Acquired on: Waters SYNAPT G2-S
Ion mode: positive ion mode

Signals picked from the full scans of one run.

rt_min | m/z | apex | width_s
13.26 | 377.328 | 4.4e2 | 23
13.26 | 154.112 | 4.2e2 | 21
13.26 | 205.102 | 3.8e2 | 33
13.26 | 268.091 | 3.6e2 | 13
13.26 | 746.553 | 3.5e2 | 27
13.26 | 273.182 | 3.4e2 | 9
13.26 | 180.108 | 2.5e2 | 21
13.26 | 99.085 | 2.4e2 | 27
13.26 | 460.202 | 2.4e2 | 15
13.30 | 123.049 | 4.3e2 | 46
13.30 | 259.166 | 4.2e2 | 17
13.30 | 600.472 | 4.2e2 | 36
13.30 | 228.119 | 3.8e2 | 21
13.30 | 232.153 | 3.2e2 | 19
13.30 | 746.563 | 2.9e2 | 36
13.30 | 99.048 | 2.9e2 | 31
13.33 | 665.030 | 3.6e2 | 29
13.33 | 82.058 | 3.3e2 | 19
13.33 | 193.124 | 3.2e2 | 44
13.33 | 931.812 | 2.7e2 | 19
13.33 | 192.084 | 2.4e2 | 21
13.36 | 112.088 | 4.4e2 | 36
13.36 | 139.117 | 4.4e2 | 57
13.36 | 731.597 | 4.3e2 | 17
13.36 | 427.312 | 3.9e2 | 19
13.36 | 789.644 | 3.3e2 | 15
13.36 | 435.208 | 3.2e2 | 55
13.36 | 227.102 | 2.9e2 | 11
13.40 | 283.265 | 4.7e2 | 23
13.40 | 137.089 | 3.9e2 | 21
13.40 | 721.546 | 3.9e2 | 23
13.43 | 191.088 | 4.2e2 | 38
13.43 | 642.530 | 4.2e2 | 17
13.43 | 735.553 | 4.2e2 | 21
13.43 | 762.600 | 3.8e2 | 17
13.43 | 685.460 | 3.0e2 | 11
13.43 | 368.275 | 2.7e2 | 17
13.43 | 343.226 | 2.2e2 | 15
13.49 | 689.559 | 4.6e2 | 50
13.49 | 218.137 | 4.5e2 | 52
